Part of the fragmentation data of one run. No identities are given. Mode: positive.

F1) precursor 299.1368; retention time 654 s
197.083	23
198.123	60
211.159	58
212.125	69
225.149	62
226.137	143
227.132	50
236.126	22
238.156	82
239.164	183
240.165	238
241.119	25
253.239	69
254.177	165
255.199	188
256.167	76
257.179	176
258.211	20
267.213	35
269.203	47
270.174	20
271.199	999
272.198	118
281.214	150
282.187	156
283.190	22
284.186	286
285.158	37

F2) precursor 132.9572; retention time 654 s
73.025	14
87.060	86
89.001	892
90.054	28
91.111	40
101.030	647
105.107	999
106.145	12
115.108	34
119.095	23

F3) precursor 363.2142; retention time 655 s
121.092	120
147.134	46
171.124	38
185.149	37
187.135	36
201.131	33
209.149	43
223.176	61
225.189	47
239.182	35
241.222	87
243.206	40
249.224	81
251.217	76
263.249	44
267.260	293
269.266	138
273.204	36
279.230	86
281.257	157
285.262	68
291.270	165
297.253	219
299.265	58
309.246	599
315.305	72
327.300	999
345.274	536

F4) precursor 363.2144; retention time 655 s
121.106	109
175.142	41
187.126	38
201.143	31
209.163	36
223.193	54
225.228	51
239.180	38
241.218	79
243.264	28
249.252	77
251.241	84
263.294	46
265.225	29
267.258	261
269.282	146
273.278	38
279.303	76
281.281	146
285.278	64
291.288	146
297.278	222
299.324	63
309.315	568
315.312	70
327.310	999
345.292	550
345.988	41

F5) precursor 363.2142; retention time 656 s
121.102	118
147.143	52
171.103	32
175.118	34
187.137	35
207.165	38
209.205	33
223.165	62
225.148	37
239.228	40
241.192	70
243.207	34
249.213	77
251.226	62
263.281	44
265.305	31
269.255	135
279.241	86
281.244	156
285.260	57
291.272	162
297.246	208
299.307	56
300.361	51
309.280	587
315.210	75
327.282	999
345.307	560

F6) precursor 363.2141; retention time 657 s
121.105	112
147.094	34
171.087	35
175.094	33
187.104	37
201.190	39
209.136	43
223.169	54
225.257	54
239.259	48
241.196	81
243.200	39
249.227	68
251.180	95
263.202	55
267.219	322
269.237	158
273.209	34
279.235	77
281.220	155
285.274	69
291.225	156
297.254	215
299.291	55
309.279	583
315.257	71
327.310	999
345.288	565

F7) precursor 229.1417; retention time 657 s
83.111	52
101.107	16
111.101	65
129.102	430
144.131	14
147.067	432
159.155	31
169.095	38
170.186	18
171.218	17
176.131	22
183.189	51
184.097	17
185.186	17
185.973	14
187.073	52
193.150	88
197.047	74
198.996	57
201.146	79
202.034	28
211.149	999
212.177	48

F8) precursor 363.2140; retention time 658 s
121.068	126
147.130	39
175.135	33
185.116	33
187.130	36
201.136	41
223.154	63
225.169	56
239.186	44
241.199	75
243.205	35
249.200	86
251.253	90
261.324	33
263.201	41
267.229	296
269.243	152
273.217	39
279.238	79
281.193	163
285.243	77
291.253	194
297.252	233
299.237	52
309.261	575
315.292	69
327.277	999
345.280	569

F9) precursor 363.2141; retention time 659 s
121.098	101
147.070	35
175.139	34
187.069	33
201.125	38
209.132	41
223.142	55
225.182	54
239.175	44
241.219	80
249.229	81
251.311	68
263.268	42
267.257	245
269.249	122
279.258	67
281.257	144
285.228	66
287.271	31
291.266	179
297.279	208
299.320	65
300.353	57
309.277	547
315.284	66
327.290	999
335.263	31
345.273	547

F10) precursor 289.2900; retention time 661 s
88.118	250
89.116	47
106.132	999
107.122	165
244.307	15

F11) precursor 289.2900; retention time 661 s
88.118	311
89.102	33
102.117	67
106.114	999
107.098	110
270.338	554
271.328	216

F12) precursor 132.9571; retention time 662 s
87.054	74
88.081	55
89.014	999
90.116	29
91.096	67
101.025	565
116.157	10

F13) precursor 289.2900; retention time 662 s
88.104	378
89.100	21
102.139	173
106.135	999
107.129	68

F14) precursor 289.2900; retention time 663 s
88.097	221
89.106	21
102.106	118
103.112	10
106.129	525
107.108	61
226.285	13
270.334	999

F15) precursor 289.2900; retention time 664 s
89.122	26
103.128	13
106.138	999
107.123	64

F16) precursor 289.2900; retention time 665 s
88.116	203
89.089	22
106.133	541
107.109	63
270.316	999
271.331	376

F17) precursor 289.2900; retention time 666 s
181.138	60
190.192	72
191.213	64
202.225	130
203.166	62
205.080	47
211.201	77
213.009	63
215.246	224
216.154	111
220.990	92
229.172	44
231.277	59
234.007	51
240.298	140
242.296	241
246.294	75
247.136	85
257.123	176
258.266	121
261.266	92
262.226	62
272.101	999
287.109	221

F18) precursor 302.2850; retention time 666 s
101.109	21
104.139	259
131.144	154
132.136	677
141.184	41
155.189	50
157.128	22
158.207	103
159.133	31
173.178	113
176.198	72
183.163	249
201.198	999
202.192	477
207.262	52
219.222	41
220.218	44
225.287	37
256.222	11
258.223	41
285.305	871

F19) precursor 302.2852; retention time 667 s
103.078	122
104.104	297
115.126	33
116.133	26
127.113	16
129.095	22
131.126	185
132.126	819
141.138	35
150.127	63
155.177	34
157.169	22
158.161	109
159.130	36
165.186	25
173.156	124
176.174	87
183.140	194
201.152	999
202.162	383
207.238	43
219.233	40
220.186	32
228.199	76
246.274	156
258.257	20
284.194	46
285.247	665

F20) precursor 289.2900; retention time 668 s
88.124	399
89.121	37
106.120	999
107.101	79
245.311	23
271.337	420

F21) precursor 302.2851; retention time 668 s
90.090	36
103.074	96
104.093	292
115.097	30
116.147	29
129.094	32
131.128	186
132.083	848
141.077	36
150.133	76
155.096	38
157.079	20
158.128	136
173.071	114
176.121	91
183.144	205
184.164	22
201.123	999
202.140	440
219.092	35
220.170	41
225.196	19
228.229	91
246.231	140
258.267	25
271.057	17
284.177	74
285.217	640

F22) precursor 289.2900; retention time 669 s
88.110	413
89.102	35
106.122	999
107.103	108
245.259	22
271.316	424

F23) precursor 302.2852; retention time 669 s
103.107	114
104.092	305
113.124	18
116.098	37
127.145	25
129.116	26
131.126	212
132.123	818
141.186	43
150.148	71
155.106	35
157.139	26
158.174	112
159.113	42
173.151	143
176.210	88
183.162	219
184.200	19
189.218	27
201.161	999
202.169	427
207.167	34
219.199	34
220.214	36
228.269	98
246.293	184
258.243	36
285.310	606

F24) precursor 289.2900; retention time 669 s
88.098	405
89.116	30
102.118	186
106.140	999
107.114	75
245.253	17
271.318	355

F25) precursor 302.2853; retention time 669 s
89.101	22
103.122	107
104.111	320
115.147	41
116.144	30
122.144	18
127.147	20
129.151	21
131.149	218
132.147	947
141.182	36
150.135	82
155.164	38
157.091	19
158.154	117
159.166	33
173.187	128
176.183	92
183.177	231
184.179	22
201.178	999
202.171	448
219.196	36
225.238	17
228.236	106
246.285	190
258.269	44
285.284	547

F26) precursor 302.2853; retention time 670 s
89.106	21
103.118	96
106.128	12
113.132	11
122.143	22
129.152	28
131.156	200
132.137	851
141.140	41
150.196	68
157.135	14
158.178	124
159.189	34
173.196	119
176.171	79
183.169	224
184.160	14
191.178	11
201.191	999
202.177	401
207.179	26
213.268	13
246.281	164
258.289	32
285.285	555

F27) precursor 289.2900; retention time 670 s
106.140	999
107.107	69
271.332	322
272.013	11

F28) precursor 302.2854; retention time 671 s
103.118	117
104.094	281
113.079	15
116.129	31
122.135	23
129.171	26
130.171	13
131.105	214
132.085	843
150.119	85
155.161	54
157.173	21
158.131	115
159.119	33
165.206	19
173.146	134
176.152	101
183.153	230
184.084	15
201.152	999
202.168	447
219.156	47
220.246	45
225.210	19
228.255	86
246.271	173
258.239	35
285.257	456

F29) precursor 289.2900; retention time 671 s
89.122	388
107.124	999
183.147	15
184.173	24
185.150	18
189.219	14
200.207	11
201.232	22
217.156	25
253.211	14
257.064	49
261.288	50
272.182	51
274.226	15
282.003	22

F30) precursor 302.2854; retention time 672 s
90.056	32
103.115	109
104.124	294
115.109	31
127.157	22
129.129	17
131.149	204
132.126	802
141.123	41
150.128	68
155.166	56
157.142	24
158.166	125
159.129	31
165.179	14
173.178	130
176.179	89
183.146	220
184.149	14
201.181	999
202.175	414
207.174	20
219.197	31
220.219	45
228.247	100
240.286	29
246.299	167
285.264	364

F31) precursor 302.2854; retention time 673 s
99.123	20
103.102	110
104.121	305
115.093	37
129.116	29
131.137	210
132.124	862
141.183	45
150.128	70
155.170	57
157.145	19
158.153	113
159.133	29
170.180	19
173.137	132
176.171	95
183.146	209
184.230	21
201.187	999
202.149	447
207.250	22
219.131	35
220.201	32
228.242	95
246.271	175
258.238	27
284.328	85
285.256	367

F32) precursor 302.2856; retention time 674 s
75.059	11
90.071	27
97.101	12
103.121	106
104.120	289
113.109	12
115.132	40
122.136	20
127.114	27
131.128	196
132.114	828
145.140	11
150.134	75
155.120	48
157.137	20
158.131	114
170.193	24
173.163	137
176.189	90
183.174	204
184.159	22
201.170	999
202.197	404
219.176	43
220.220	27
228.268	91
246.285	152
285.263	298

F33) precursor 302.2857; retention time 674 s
90.103	31
103.142	115
104.111	294
116.158	37
131.152	215
132.136	862
141.086	41
150.189	63
155.200	50
157.151	14
158.201	118
159.202	41
173.190	128
176.210	83
183.168	215
184.206	18
189.201	11
201.184	999
202.179	423
207.192	21
219.240	28
220.263	50
225.124	11
228.269	86
246.305	157
258.299	21
285.280	287
285.893	12

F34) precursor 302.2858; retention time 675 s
90.125	36
97.109	15
103.114	109
104.109	295
115.078	26
116.138	26
122.142	17
127.134	24
131.123	202
132.106	820
141.119	43
150.138	70
155.142	44
158.146	115
159.123	41
173.128	131
176.178	85
183.167	220
184.134	28
201.153	999
202.152	432
219.124	35
220.139	37
228.244	86
240.254	22
246.275	172
258.276	30
285.254	248

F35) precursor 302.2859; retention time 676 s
90.066	45
99.094	19
103.101	115
104.102	307
115.113	38
116.115	28
129.068	25
131.110	215
132.101	873
141.166	45
150.099	75
155.121	55
157.178	19
158.163	127
159.112	31
173.145	125
176.155	97
183.152	214
184.151	19
201.133	999
202.139	419
219.128	33
220.245	50
228.241	85
240.294	19
246.232	186
258.207	27
285.236	230

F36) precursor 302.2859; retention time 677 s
75.006	17
90.051	40
103.100	122
104.100	327
115.038	39
116.074	28
129.112	24
131.112	212
132.092	829
141.093	43
150.104	60
155.183	55
158.130	139
159.104	39
170.191	24
173.140	143
176.117	85
183.152	211
184.120	20
201.136	999
202.146	454
219.137	40
220.130	41
228.220	95
246.261	154
258.268	31
284.269	54
285.212	233

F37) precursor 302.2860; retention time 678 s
90.046	44
99.131	24
101.079	22
103.116	128
104.123	331
115.119	32
116.148	26
127.115	22
129.148	22
131.129	218
132.117	880
141.105	32
150.100	66
155.136	54
157.151	22
158.157	127
159.130	38
173.123	138
176.167	83
183.139	237
201.152	999
202.138	410
219.170	38
220.206	42
228.241	92
246.275	157
258.292	23
285.288	203

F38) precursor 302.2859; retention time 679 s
90.116	42
99.131	20
103.110	128
104.109	346
111.130	19
115.096	40
127.145	27
129.091	29
131.132	218
132.132	946
141.143	36
150.125	79
155.137	45
157.153	23
158.182	142
159.207	38
170.204	31
173.166	120
176.156	108
183.142	225
184.196	21
201.157	999
202.158	465
219.113	36
220.184	42
228.256	101
246.252	181
285.257	141

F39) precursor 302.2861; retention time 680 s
75.094	22
89.084	18
90.127	40
103.127	143
104.109	358
115.130	36
116.122	25
122.097	27
129.125	29
131.115	258
132.100	999
141.092	36
150.070	73
155.115	53
157.138	18
158.164	159
159.132	44
173.143	122
176.150	125
183.173	197
201.160	939
202.140	409
219.185	31
220.215	41
228.267	89
246.249	188
258.265	26
285.254	141

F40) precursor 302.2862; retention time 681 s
75.047	15
89.093	12
90.066	40
99.115	14
103.097	131
104.114	362
115.073	30
129.096	25
131.112	257
132.103	999
141.148	35
150.120	70
155.131	44
158.146	143
159.163	23
173.112	112
176.149	112
183.157	190
184.168	16
201.166	835
202.151	390
219.222	27
220.212	46
228.246	72
240.235	13
246.291	157
258.211	30
285.256	73

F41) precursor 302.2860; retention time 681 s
90.127	39
103.087	138
104.064	345
115.093	31
116.125	26
122.075	21
129.107	22
131.086	249
132.086	999
150.091	101
155.173	33
157.012	20
158.162	183
159.096	23
170.175	22
173.101	109
176.107	115
183.224	186
201.138	797
202.131	361
214.215	16
219.119	23
220.274	39
228.228	80
246.239	140
258.206	31
284.345	73
285.237	53

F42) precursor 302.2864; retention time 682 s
90.070	38
103.090	140
104.090	346
115.078	24
129.095	21
130.109	21
131.139	254
132.077	999
141.122	32
150.106	86
155.132	38
158.168	156
159.079	27
170.178	31
173.147	97
176.156	121
183.147	147
201.140	741
202.148	335
214.257	19
220.152	33
228.260	64
246.268	133
258.296	41
259.171	22
270.272	21
284.339	118
285.257	40

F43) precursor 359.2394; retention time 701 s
167.156	36
185.142	251
189.169	29
208.996	29
243.259	27
269.270	37
275.221	35
283.261	44
285.213	44
295.326	33
297.365	48
299.072	999
303.254	135
309.314	48
313.208	185
315.203	93
316.285	39
317.166	30
323.273	58
326.357	34
327.294	358
329.351	33
331.192	37
341.333	471
343.292	26

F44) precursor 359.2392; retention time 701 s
167.144	32
185.202	262
197.114	37
209.016	43
263.326	32
269.749	32
272.285	24
275.248	36
285.059	122
299.078	999
303.328	95
313.172	164
314.167	32
315.352	103
317.289	91
327.275	257
328.097	31
329.369	53
341.349	459

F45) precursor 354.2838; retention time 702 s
103.136	999
163.141	12
175.117	809
322.349	13
335.317	14
337.362	177

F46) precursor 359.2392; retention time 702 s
155.051	31
185.064	317
222.103	40
230.186	39
269.185	33
271.290	37
275.248	47
277.278	61
285.117	57
289.170	34
297.208	51
299.047	999
300.045	38
301.176	56
303.238	140
309.297	33
312.228	41
313.137	162
314.384	64
315.288	141
316.239	34
327.167	420
329.282	42
331.230	73
339.287	34
341.385	483
343.114	45

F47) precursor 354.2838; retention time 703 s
103.105	999
119.101	14
163.166	17
175.109	801
337.320	183

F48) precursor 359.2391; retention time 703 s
185.225	324
213.180	30
237.137	43
247.127	52
285.191	151
288.248	36
297.280	32
299.078	999
301.339	31
303.244	178
313.201	146
314.269	56
315.359	130
327.295	484
328.239	38
329.206	45
331.258	41
337.157	43
341.351	548
342.941	36
345.412	46
350.396	40

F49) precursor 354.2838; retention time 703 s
103.128	999
119.099	10
163.181	13
175.134	807
335.332	13
337.324	187

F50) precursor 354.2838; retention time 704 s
103.112	999
119.161	14
163.142	12
175.113	771
322.270	15
337.322	191

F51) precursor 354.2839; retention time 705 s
103.089	999
163.161	14
173.883	13
175.106	805
309.215	12
322.198	14
335.299	15
337.200	244
337.957	11

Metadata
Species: Homo sapiens
Instrument: LTQ Orbitrap Velos (Thermo Scientific)
Sample: material: maternal plasma
Study: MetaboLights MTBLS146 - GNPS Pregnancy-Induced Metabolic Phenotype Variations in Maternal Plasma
